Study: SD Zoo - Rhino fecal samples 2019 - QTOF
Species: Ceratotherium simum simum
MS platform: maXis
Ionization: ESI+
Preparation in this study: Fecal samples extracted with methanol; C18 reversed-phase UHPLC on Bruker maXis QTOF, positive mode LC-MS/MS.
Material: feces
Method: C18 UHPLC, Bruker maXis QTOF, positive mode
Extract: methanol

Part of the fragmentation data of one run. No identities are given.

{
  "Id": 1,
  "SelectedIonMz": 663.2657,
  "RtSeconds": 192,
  "peak_list": [[150.0556, 999], [327.1340, 439], [138.0906, 211], [287.1443, 138], [122.0600, 119], [328.1364, 93], [234.0762, 75], [151.0630, 69], [353.1142, 63], [434.2050, 62], [148.0769, 52], [139.0953, 49], [478.1917, 48], [271.1056, 46], [297.1232, 45], [315.1339, 43], [245.1264, 42], [123.0402, 37], [452.2177, 36], [460.1865, 35], [180.0999, 35], [329.1406, 35], [301.1108, 34], [271.1422, 33], [283.1165, 33], [190.0498, 32], [393.0716, 32], [192.0643, 31]]
}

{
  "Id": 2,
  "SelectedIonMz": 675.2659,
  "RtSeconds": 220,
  "peak_list": [[343.1287, 999], [297.1235, 571], [317.1482, 460], [319.1297, 319], [315.1334, 293], [344.1305, 204], [328.1024, 134], [316.1369, 118], [318.1510, 111], [613.2773, 103], [298.1278, 103], [164.0696, 95], [165.0600, 91], [320.1390, 89], [341.1112, 86], [180.1002, 85], [291.1389, 85], [432.1576, 76], [313.1542, 70], [480.2268, 65], [146.0573, 62], [190.0452, 61], [353.1075, 58], [329.1105, 56], [365.1568, 54], [311.1032, 53], [138.0930, 52], [269.1230, 49]]
}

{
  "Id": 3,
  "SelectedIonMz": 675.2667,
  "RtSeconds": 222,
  "peak_list": [[295.0969, 999], [313.1072, 335], [296.0995, 191], [387.0777, 187], [348.1443, 168], [343.1160, 166], [267.1021, 128], [353.1006, 115], [350.0910, 96], [285.1127, 83], [369.0660, 66], [331.1166, 48], [349.1493, 47], [388.0752, 46], [268.1042, 38], [299.0902, 36], [297.1254, 34], [345.1312, 34], [347.1359, 32], [149.0602, 32], [329.1019, 29], [269.1275, 28], [147.0441, 27], [341.1586, 27], [277.0840, 26], [237.0888, 25], [347.1893, 24], [314.1121, 24]]
}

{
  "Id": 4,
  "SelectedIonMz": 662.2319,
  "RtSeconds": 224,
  "peak_list": [[295.0972, 999], [267.1023, 226], [296.1006, 193], [313.1078, 108], [268.1055, 40], [249.0912, 29], [253.0859, 27], [297.1033, 27], [285.1131, 27], [277.0862, 24]]
}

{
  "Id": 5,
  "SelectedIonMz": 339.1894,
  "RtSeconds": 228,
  "peak_list": [[164.0706, 999], [136.0754, 310], [182.0818, 117], [165.0743, 99], [126.0916, 48], [337.1653, 43], [137.0800, 40], [109.0638, 32], [105.0707, 31], [137.0591, 28], [107.0489, 27], [183.0832, 27], [100.0757, 25], [164.0433, 25], [189.0862, 25], [145.1017, 21]]
}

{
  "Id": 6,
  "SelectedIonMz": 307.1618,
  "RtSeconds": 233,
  "peak_list": [[156.0770, 999], [108.0447, 411], [156.0114, 350], [92.0499, 193], [154.0613, 122], [245.1032, 92], [173.0583, 91], [218.0235, 79], [230.0804, 65], [141.0539, 55], [155.0685, 50], [157.0487, 36], [127.0502, 29]]
}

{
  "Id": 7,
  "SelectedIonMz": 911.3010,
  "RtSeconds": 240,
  "peak_list": [[229.0874, 999], [349.1083, 506], [361.1080, 462], [230.0901, 195], [455.1447, 194], [350.1104, 168], [107.0484, 167], [817.2599, 128], [199.0761, 120], [362.1095, 117], [723.2283, 97], [215.0733, 92], [135.0432, 73], [601.1806, 72], [602.1913, 68], [216.0771, 61], [227.0697, 58], [387.1072, 58], [456.1628, 56], [693.2159, 55], [589.1855, 53], [123.0464, 52], [629.1851, 51], [193.0829, 49], [111.0465, 48], [457.1642, 44], [587.1818, 44], [267.0653, 43]]
}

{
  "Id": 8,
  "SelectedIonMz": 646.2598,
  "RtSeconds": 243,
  "peak_list": [[434.1708, 999], [313.1540, 306], [180.1019, 294], [435.1760, 236], [460.1490, 233], [627.2484, 226], [422.1721, 205], [601.2620, 184], [287.1355, 175], [190.0526, 157], [271.1497, 141], [289.1191, 139], [392.1617, 116], [314.1558, 113], [138.0919, 111], [146.0611, 110], [461.1600, 106], [315.1364, 105], [602.2723, 83], [448.1535, 82], [339.1373, 82], [269.1310, 79], [583.2547, 77], [354.0748, 74], [374.1591, 68], [423.1683, 68], [541.2461, 68], [297.1231, 65]]
}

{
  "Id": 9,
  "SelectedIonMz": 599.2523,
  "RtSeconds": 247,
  "peak_list": [[432.1543, 999], [599.2503, 222], [433.1635, 175], [388.1704, 158], [581.2373, 154], [138.0916, 148], [420.1546, 116], [180.1005, 103], [297.1318, 77], [123.0438, 74], [370.1553, 68], [369.1479, 67], [386.1479, 66], [597.3628, 63], [181.0475, 54], [596.3386, 54], [311.1504, 49], [457.1559, 49], [539.2306, 48], [561.1378, 46], [389.1692, 46], [383.0823, 45], [415.1440, 45], [177.0567, 45], [359.1267, 44], [387.1571, 41], [373.1451, 41], [251.1235, 40]]
}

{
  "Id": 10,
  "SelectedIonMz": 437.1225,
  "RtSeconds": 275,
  "peak_list": [[437.1232, 999], [333.1131, 229], [279.0670, 175], [334.1162, 71], [280.0718, 62], [307.0958, 54], [323.0553, 32], [435.2673, 28], [395.1166, 24], [351.1245, 21], [308.0992, 17], [393.1366, 13], [324.0633, 12], [161.0226, 12], [312.0603, 12], [419.1148, 11], [215.0652, 11], [281.0759, 11], [153.0499, 11], [201.0211, 11], [145.1032, 11], [435.2354, 10], [123.0823, 9], [319.0585, 9], [394.1550, 9], [213.0623, 9], [318.0895, 8], [292.0760, 8]]
}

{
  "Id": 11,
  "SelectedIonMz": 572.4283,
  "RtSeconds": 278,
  "peak_list": [[572.4250, 999], [199.1808, 559], [494.3977, 441], [512.4082, 387], [513.4064, 151], [200.1845, 140], [495.3934, 118], [272.2360, 90], [213.2012, 89], [554.4233, 83], [350.2626, 73], [555.4209, 72], [281.0977, 70], [435.3604, 68], [230.2174, 66], [209.0817, 62], [297.2315, 59], [569.3328, 59], [316.0544, 57], [173.1354, 56], [378.1007, 53], [311.1345, 52]]
}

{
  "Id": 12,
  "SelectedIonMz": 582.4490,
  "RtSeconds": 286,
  "peak_list": [[582.4503, 999], [272.2334, 202], [142.1255, 173], [508.4111, 128], [580.3680, 109], [579.3421, 95], [123.0428, 93], [311.1409, 93], [254.2258, 91], [327.1506, 87], [237.1123, 78], [200.1813, 77], [523.4143, 77], [213.1996, 73], [561.3153, 73], [315.0900, 72], [209.0830, 69], [234.0639, 69], [236.1341, 63], [140.1424, 61], [580.3110, 61], [526.4304, 59], [114.0906, 58], [197.1353, 58], [179.0689, 56], [199.1783, 56], [471.3690, 56], [85.0643, 54]]
}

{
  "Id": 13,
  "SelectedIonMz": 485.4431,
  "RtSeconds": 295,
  "peak_list": [[485.4427, 999], [404.3637, 131], [114.0997, 120], [483.4198, 117], [159.1181, 99], [398.3655, 98], [483.2648, 95], [217.1588, 94], [362.3430, 92], [121.0997, 90], [139.0739, 89], [187.1493, 83], [161.1335, 81], [379.3757, 78], [380.3543, 76], [119.0871, 72], [209.0777, 70], [175.1462, 66], [109.0660, 64], [161.0948, 63], [187.1092, 60], [151.1081, 59], [211.1517, 57], [107.0863, 56], [111.0800, 55], [483.3214, 54], [351.1769, 53], [407.2433, 53]]
}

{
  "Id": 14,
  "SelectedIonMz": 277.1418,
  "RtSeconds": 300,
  "peak_list": [[261.0558, 999], [251.0710, 671], [223.0753, 286], [215.0883, 279], [205.0609, 199], [107.0872, 144], [233.0587, 136], [195.0773, 119], [167.0846, 116], [204.0932, 107], [250.0645, 107], [119.0842, 96]]
}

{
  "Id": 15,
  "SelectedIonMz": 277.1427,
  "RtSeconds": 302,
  "peak_list": [[201.0473, 999], [219.0570, 588], [251.0702, 357], [261.0569, 345], [173.0521, 145], [223.0786, 119], [220.0584, 79], [233.0591, 70], [235.0679, 60], [202.0532, 56], [128.0621, 51], [232.0952, 51], [262.0557, 49]]
}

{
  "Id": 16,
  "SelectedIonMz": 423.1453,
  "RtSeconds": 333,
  "peak_list": [[363.1240, 999], [335.1270, 676], [305.0820, 287], [423.1436, 270], [364.1277, 262], [421.1270, 168], [317.1145, 144], [311.0909, 122], [269.0779, 105], [336.1286, 91], [179.0691, 84], [93.0725, 75], [306.0860, 75], [281.0860, 74], [237.1100, 71], [282.0853, 70], [320.1066, 70], [123.1183, 61], [335.0838, 56], [330.0878, 55], [229.1596, 53], [283.0900, 52], [135.1184, 51], [221.1136, 48], [159.1187, 44]]
}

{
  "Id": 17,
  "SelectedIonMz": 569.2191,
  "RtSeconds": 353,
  "peak_list": [[235.0606, 999], [207.0654, 784], [181.0480, 323], [488.2722, 121], [208.0718, 117], [236.0640, 117], [122.0604, 102], [155.0686, 94], [179.0677, 69], [507.3037, 65], [567.3456, 61], [223.0917, 60], [518.2943, 58], [567.2681, 55], [123.0426, 53], [193.0468, 51], [188.0920, 50], [192.0442, 48], [281.1118, 47], [566.3385, 43], [163.0723, 42], [164.0482, 42], [140.0678, 40], [176.9896, 40], [220.0358, 37], [381.2424, 36], [167.0813, 36], [231.1399, 36]]
}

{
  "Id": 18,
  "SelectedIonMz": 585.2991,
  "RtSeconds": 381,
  "peak_list": [[235.0606, 999], [207.0650, 387], [221.0809, 386], [249.0757, 324], [181.0499, 212], [195.0667, 118], [295.1350, 103], [236.0625, 98], [250.0814, 83], [123.0422, 83], [583.3116, 82], [257.1158, 73], [281.1243, 73], [583.3636, 66], [222.0849, 65], [313.2767, 62], [176.0899, 62], [159.1184, 60], [129.0684, 49], [165.0894, 48], [208.0701, 46], [563.2729, 46], [147.0830, 45], [209.0760, 44], [182.0510, 43], [133.1004, 42], [345.1212, 41], [137.0574, 40]]
}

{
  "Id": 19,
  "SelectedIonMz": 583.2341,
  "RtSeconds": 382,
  "peak_list": [[235.0612, 999], [207.0648, 865], [249.0759, 545], [221.0816, 504], [195.0664, 221], [181.0490, 214], [236.0649, 113], [295.1371, 104], [208.0683, 103], [581.2896, 93], [313.2745, 81], [397.1996, 80], [581.3302, 77], [250.0778, 70], [206.0540, 68], [251.1237, 67], [251.0783, 60], [215.0835, 59], [233.1156, 58], [179.0694, 56], [375.1571, 56], [267.1213, 55], [558.0163, 52], [181.0873, 50], [581.3932, 50], [158.0796, 50], [122.0604, 48], [545.3452, 46]]
}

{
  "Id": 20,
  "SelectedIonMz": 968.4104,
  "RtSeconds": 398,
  "peak_list": [[968.4106, 999], [452.1926, 93], [797.3361, 87], [538.2198, 79], [539.2120, 76], [624.2637, 76], [711.2946, 71], [882.3774, 61], [281.0965, 48], [453.1795, 41], [366.1601, 38], [367.1372, 37], [710.2995, 37], [626.2429, 32], [540.2321, 31], [796.3423, 30], [883.3725, 29], [625.2727, 28], [454.1848, 27], [529.2619, 25], [712.3063, 25], [965.6320, 24], [145.1010, 23], [280.1154, 22]]
}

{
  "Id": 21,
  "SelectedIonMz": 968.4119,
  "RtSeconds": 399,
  "peak_list": [[968.4105, 999], [367.1351, 81], [625.2506, 68], [452.1879, 67], [538.2386, 65], [280.1168, 63], [281.1040, 56], [624.2694, 53], [539.2179, 52], [366.1542, 36], [797.3260, 35], [453.1839, 30], [540.2114, 30], [295.1180, 29], [711.2825, 27]]
}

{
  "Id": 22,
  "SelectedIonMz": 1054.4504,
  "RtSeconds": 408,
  "peak_list": [[1054.4481, 999], [367.1360, 76], [624.2634, 51], [538.2307, 43], [452.1884, 38], [883.3686, 38], [968.4041, 38], [882.3725, 35], [625.2568, 35], [539.2197, 32], [797.3248, 32], [969.3807, 31], [711.2924, 30], [366.1570, 27], [1050.5753, 27], [796.3531, 27], [712.2943, 27], [626.2368, 27], [798.3297, 25], [339.1689, 23]]
}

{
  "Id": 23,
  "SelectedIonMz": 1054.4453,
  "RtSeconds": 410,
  "peak_list": [[1054.4525, 999], [453.1788, 68], [624.2688, 65], [281.0979, 54], [452.1954, 49], [796.3344, 44], [968.4033, 44], [625.2506, 42], [540.2272, 40], [367.1338, 36], [539.2086, 36], [917.4297, 35]]
}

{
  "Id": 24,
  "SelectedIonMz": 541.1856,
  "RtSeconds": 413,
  "peak_list": [[221.0444, 999], [193.0494, 608], [167.0340, 298], [222.0488, 142], [194.0530, 71], [168.0362, 57], [539.3640, 54], [149.0601, 45], [141.0564, 40], [153.0556, 38], [223.0579, 28], [179.0340, 27], [137.0596, 26], [166.9985, 25], [281.1051, 24], [191.0837, 23], [123.0442, 22], [181.0851, 22], [279.1259, 20]]
}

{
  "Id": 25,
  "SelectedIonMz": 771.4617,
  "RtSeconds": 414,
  "peak_list": [[771.4648, 999], [291.2288, 55], [123.0437, 54], [89.0603, 51], [295.1190, 47], [133.0851, 45], [727.4282, 45], [499.3300, 35], [123.0838, 33], [425.3019, 33], [394.3151, 33], [267.1219, 31], [211.0952, 30], [552.3224, 30], [295.1497, 29], [769.5250, 29], [137.0576, 28], [188.1013, 28]]
}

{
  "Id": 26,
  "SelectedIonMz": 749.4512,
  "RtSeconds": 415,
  "peak_list": [[749.4463, 999], [746.9371, 48], [177.1143, 32], [335.1803, 31], [407.2095, 31], [254.1106, 26]]
}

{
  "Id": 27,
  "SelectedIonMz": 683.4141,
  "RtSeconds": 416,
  "peak_list": [[683.4109, 999], [681.3503, 36], [197.0790, 34], [680.4211, 33], [179.1077, 31], [557.2891, 31], [165.0892, 29], [639.3784, 28], [137.0548, 27], [133.0859, 27], [177.1136, 26], [253.1425, 25], [558.2964, 25], [681.4045, 25], [681.4452, 24], [123.0430, 23], [147.0806, 23], [425.2122, 23], [353.2472, 22], [129.0701, 22], [181.0832, 21], [124.0412, 20], [349.2193, 20], [239.1052, 20], [144.0750, 19]]
}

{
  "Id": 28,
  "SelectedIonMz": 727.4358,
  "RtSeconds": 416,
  "peak_list": [[727.4344, 999], [137.0557, 65], [725.4502, 65], [725.5240, 48], [133.0836, 42], [725.4111, 38], [413.1816, 38], [369.1896, 34], [113.0608, 34], [195.1012, 34], [97.0654, 29], [684.3860, 29], [155.0103, 28], [724.4843, 28], [425.2195, 27], [725.3271, 26], [153.0508, 24]]
}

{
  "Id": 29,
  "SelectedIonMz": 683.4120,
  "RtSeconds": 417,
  "peak_list": [[683.4110, 999], [557.3008, 54], [681.4135, 47], [681.3561, 44], [223.0977, 39], [265.1038, 30], [295.1159, 30], [179.1066, 27], [123.0424, 27], [137.0549, 26], [237.1087, 25], [381.1436, 25], [89.0601, 24], [165.0893, 23], [163.1166, 22], [297.1371, 22], [680.4472, 21], [95.0846, 21], [681.4695, 21], [277.1070, 20], [407.2062, 20], [193.0812, 19], [195.1017, 19], [439.2126, 19]]
}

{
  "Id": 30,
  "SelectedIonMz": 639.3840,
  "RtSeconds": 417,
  "peak_list": [[639.3894, 999], [637.3229, 63], [637.4506, 57], [637.3967, 54], [209.0799, 51], [293.1330, 50], [175.1139, 48], [89.0595, 44], [636.8918, 43], [80.0560, 37], [102.0684, 37], [219.1432, 35], [247.2003, 33], [121.0632, 33], [235.1270, 33], [225.1060, 32], [123.0420, 31], [177.1108, 30], [339.1440, 30], [367.1748, 29], [195.1001, 29], [181.0770, 28], [213.1679, 28], [124.0850, 28]]
}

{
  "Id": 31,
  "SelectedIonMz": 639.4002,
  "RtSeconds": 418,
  "peak_list": [[639.4069, 999], [637.4446, 46], [637.3955, 40], [223.0942, 32], [165.0927, 29], [123.0379, 28], [237.1106, 27], [147.1169, 26], [637.3350, 25], [409.2417, 23], [198.0802, 22], [319.2240, 20], [309.1363, 19], [131.0702, 19], [181.0870, 19], [349.2053, 19], [311.1468, 18], [295.1411, 18], [341.1584, 18], [323.1093, 17], [299.2132, 17]]
}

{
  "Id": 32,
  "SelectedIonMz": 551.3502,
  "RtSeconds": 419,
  "peak_list": [[551.3544, 999], [549.3492, 35], [523.2712, 22], [109.1013, 20], [123.0387, 20], [287.1547, 17], [193.0837, 16], [323.1465, 16], [121.0655, 15], [311.1461, 13], [221.0407, 13], [525.2770, 12], [209.0782, 12], [251.1291, 12], [295.1581, 12], [271.0931, 12], [319.0203, 12], [235.0619, 12], [181.0834, 11], [211.0936, 11], [218.0786, 11], [157.1066, 11]]
}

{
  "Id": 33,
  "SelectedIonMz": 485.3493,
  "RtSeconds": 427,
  "peak_list": [[485.3533, 999], [483.3453, 839], [247.2041, 828], [165.0917, 805], [121.0649, 583], [93.0680, 563], [237.1070, 458], [133.0850, 438], [135.0799, 427], [147.0839, 390], [193.1229, 376], [151.0743, 370], [89.0606, 359], [123.0396, 344], [483.2654, 316], [483.3849, 302], [91.0506, 290], [171.1174, 288], [195.1001, 282], [135.1145, 265], [291.2375, 248], [177.0914, 239], [104.0579, 225], [296.1544, 219]]
}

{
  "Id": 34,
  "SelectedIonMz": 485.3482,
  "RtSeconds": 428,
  "peak_list": [[485.3528, 999], [483.3416, 628], [165.0916, 625], [483.3080, 546], [237.1088, 432], [121.0652, 404], [181.0858, 348], [111.0785, 315], [247.2066, 294], [159.1202, 280], [209.0762, 271], [223.0917, 269], [157.0828, 266], [161.1340, 257], [483.3846, 250], [119.0511, 233], [291.2267, 229], [123.0410, 226], [482.3307, 222], [149.0972, 219], [123.0818, 215], [107.0874, 210], [109.0990, 210], [123.1166, 210], [89.0605, 208], [423.3317, 205], [315.1719, 201], [271.1208, 187]]
}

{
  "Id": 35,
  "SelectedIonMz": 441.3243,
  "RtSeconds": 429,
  "peak_list": [[119.0859, 999], [179.0669, 810], [121.0638, 806], [175.1505, 711], [439.3120, 655], [123.1156, 605], [203.1787, 598], [107.0873, 594], [137.0579, 579], [219.1771, 564], [149.1315, 549], [159.1180, 541], [165.0946, 522], [181.0870, 522], [123.0437, 515], [189.1658, 507], [173.1324, 503], [163.1141, 500], [237.1104, 500], [205.1904, 496], [95.0509, 454], [385.1798, 443], [121.1011, 439], [133.1044, 439], [247.2070, 435], [233.1585, 412], [147.1196, 409], [171.1116, 401]]
}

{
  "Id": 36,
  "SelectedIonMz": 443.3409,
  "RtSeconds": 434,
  "peak_list": [[443.3372, 999], [135.1169, 106], [109.1020, 89], [123.0417, 77], [159.1179, 69], [107.0860, 68], [121.0645, 67], [93.0708, 66], [95.0862, 63], [149.0931, 51], [175.1491, 50], [193.0803, 49], [149.1304, 47], [119.0847, 46], [175.1144, 43], [215.1835, 42], [201.1618, 41], [137.0613, 41], [161.0949, 38], [177.0857, 38], [123.1148, 37], [441.3220, 37], [235.1302, 35], [203.1813, 35], [191.1731, 34], [309.1588, 33], [121.1003, 33], [441.2203, 33]]
}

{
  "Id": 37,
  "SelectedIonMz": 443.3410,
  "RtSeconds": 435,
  "peak_list": [[443.3348, 999], [149.1334, 127], [109.1020, 92], [163.1487, 91], [161.1306, 89], [159.1207, 85], [123.0411, 84], [193.0830, 80], [179.0705, 76], [135.1143, 72], [133.1019, 71], [189.1622, 65], [119.0850, 61], [165.0967, 57], [239.0920, 54], [107.0860, 52], [81.0726, 52], [109.0674, 51], [441.3095, 51], [237.1097, 50], [171.1126, 48], [135.0769, 48], [137.0584, 48], [121.1001, 47], [423.3670, 47], [340.3206, 46], [95.0840, 45], [173.1317, 45]]
}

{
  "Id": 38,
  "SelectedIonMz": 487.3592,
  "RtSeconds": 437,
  "peak_list": [[487.3599, 999], [485.3299, 64], [471.3119, 54], [485.3661, 48], [107.0863, 42], [123.0422, 40], [283.2074, 40], [251.1261, 35], [193.0856, 32], [135.0800, 27], [123.1180, 27], [137.0952, 24], [221.1216, 23], [121.1014, 22], [403.3117, 21]]
}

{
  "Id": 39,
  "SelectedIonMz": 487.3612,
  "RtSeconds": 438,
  "peak_list": [[487.3618, 999], [485.3527, 55], [209.0781, 36], [123.0431, 31], [471.3080, 28], [149.0951, 20], [175.1122, 20], [484.3463, 19], [95.0849, 19], [385.3141, 18], [121.1014, 18], [283.2105, 16], [161.0978, 16], [135.1190, 15], [123.1182, 15]]
}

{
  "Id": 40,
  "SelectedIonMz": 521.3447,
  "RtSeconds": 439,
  "peak_list": [[521.3460, 999], [519.3521, 76], [223.0966, 45], [519.2579, 39], [123.0754, 36], [265.1035, 35], [275.1591, 32], [221.1139, 32], [277.1410, 32], [169.0881, 31], [243.1275, 31], [181.0827, 31], [237.1093, 30], [95.0857, 30], [123.1176, 30], [519.4042, 29], [149.1331, 29], [479.3452, 29], [353.1921, 28], [120.0892, 27], [482.3627, 27]]
}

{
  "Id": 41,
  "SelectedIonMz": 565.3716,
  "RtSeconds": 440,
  "peak_list": [[565.3720, 999], [123.0443, 57], [563.3360, 49], [209.0805, 44], [197.0788, 43], [562.3328, 37], [237.1115, 36], [271.0585, 35], [505.2798, 34], [269.0726, 34], [181.0807, 31], [127.0752, 30]]
}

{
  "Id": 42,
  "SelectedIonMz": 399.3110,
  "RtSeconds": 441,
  "peak_list": [[399.3086, 999], [133.1016, 103], [147.1169, 94], [159.1158, 70], [209.0820, 65], [267.1173, 55], [105.0698, 55], [211.0946, 53], [295.1123, 52], [397.1785, 51], [123.0813, 50], [343.2199, 46], [137.0961, 43], [123.0415, 43], [151.1096, 42], [193.0822, 42], [339.1439, 42], [143.0810, 40]]
}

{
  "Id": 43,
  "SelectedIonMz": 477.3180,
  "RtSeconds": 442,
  "peak_list": [[477.3200, 999], [475.3411, 106], [161.1339, 67], [123.0422, 65], [474.3604, 57], [197.0823, 51], [130.0495, 49], [209.1215, 49], [217.1957, 47], [133.1002, 46], [139.0137, 41], [137.1333, 40], [275.2894, 37]]
}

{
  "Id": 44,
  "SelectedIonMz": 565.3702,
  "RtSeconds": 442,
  "peak_list": [[565.3730, 999], [271.0569, 145], [563.3569, 73], [123.0416, 71], [263.1421, 49], [267.1169, 49], [107.0839, 43], [363.1813, 43], [231.0995, 42], [195.1007, 41], [279.1584, 38], [197.0787, 38], [375.2188, 38], [179.0651, 36]]
}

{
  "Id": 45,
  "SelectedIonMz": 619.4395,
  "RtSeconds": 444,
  "peak_list": [[540.0069, 999], [619.4407, 859], [558.0202, 350], [477.9922, 303], [393.9706, 207], [455.9870, 182], [475.9977, 182], [415.9723, 137], [413.9778, 131], [331.9552, 109], [541.0092, 102], [289.9448, 86], [351.9629, 81], [311.9529, 63], [395.9672, 62], [494.0092, 60], [291.9394, 53], [478.9846, 48], [290.9341, 47], [329.9610, 45], [416.9583, 43], [125.9908, 42], [197.0746, 42], [354.9392, 42], [373.9663, 42], [269.9339, 41], [391.9717, 41], [352.9432, 41]]
}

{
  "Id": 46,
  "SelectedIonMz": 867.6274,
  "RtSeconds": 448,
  "peak_list": [[410.3053, 999], [594.4251, 587], [509.3686, 537], [101.0713, 291], [651.4480, 250], [282.2473, 237], [510.3712, 228], [411.3067, 192], [228.1350, 146], [750.5117, 146], [595.4258, 142], [254.2476, 139], [652.4447, 136], [200.1421, 122], [751.5174, 107], [313.1892, 94], [229.1348, 83], [283.2484, 71], [197.0762, 69], [370.2246, 65], [371.2165, 63], [481.3767, 63], [211.1042, 60], [379.1806, 58], [221.0871, 56], [511.3600, 53], [407.2419, 52], [588.1462, 52]]
}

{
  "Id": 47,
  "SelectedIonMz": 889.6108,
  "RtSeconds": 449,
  "peak_list": [[889.6062, 999], [315.1960, 68], [887.4451, 64], [441.2278, 61], [189.1633, 54]]
}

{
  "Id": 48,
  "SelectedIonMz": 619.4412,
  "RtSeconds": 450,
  "peak_list": [[619.4392, 999], [540.0054, 973], [477.9903, 398], [558.0175, 268], [475.9957, 254], [393.9718, 198], [413.9787, 186], [455.9899, 149], [415.9694, 124], [351.9626, 106], [331.9563, 87], [541.0066, 78], [289.9431, 57], [247.9333, 57], [333.9489, 51], [478.9828, 50], [371.9704, 48], [416.9662, 46], [373.9633, 44], [617.4101, 43], [123.0422, 41], [290.9318, 41], [602.0154, 40], [457.9788, 39], [391.9732, 38], [287.9535, 36], [434.9636, 36], [288.9311, 35]]
}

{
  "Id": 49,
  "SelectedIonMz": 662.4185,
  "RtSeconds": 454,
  "peak_list": [[662.4187, 999], [589.3586, 546], [476.2700, 163], [590.3619, 161], [462.2588, 106], [534.3177, 60], [477.2838, 55], [548.3331, 55], [335.1899, 46], [222.1112, 46], [197.0777, 45], [277.1541, 42], [543.3565, 37], [463.2643, 37], [377.2183, 36], [591.3602, 35], [660.3793, 35], [135.1172, 35], [263.1375, 35], [659.4080, 31], [435.2570, 30], [391.2465, 30], [430.2699, 27], [295.1505, 27], [478.2796, 25], [353.2066, 24], [589.2862, 23], [502.3171, 23]]
}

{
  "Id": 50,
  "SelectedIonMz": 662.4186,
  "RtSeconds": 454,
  "peak_list": [[662.4178, 999], [589.3580, 624], [590.3610, 216], [476.2764, 160], [462.2600, 118], [548.3306, 98], [335.1923, 73], [222.1106, 55], [363.1902, 50], [534.3181, 49], [377.2048, 46], [263.1351, 45], [477.2788, 36], [591.3573, 30], [137.0563, 30], [349.2126, 30], [633.4175, 28], [195.0965, 25], [475.2924, 25], [605.3456, 23], [543.3619, 23], [150.0524, 23], [463.2461, 21], [549.3361, 21], [191.0711, 21], [492.2637, 21], [353.2078, 20], [436.2396, 20]]
}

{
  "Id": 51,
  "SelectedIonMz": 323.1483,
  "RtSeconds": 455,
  "peak_list": [[186.2244, 999], [323.1501, 427], [181.0857, 313], [184.2060, 310], [155.1087, 219], [235.1324, 193]]
}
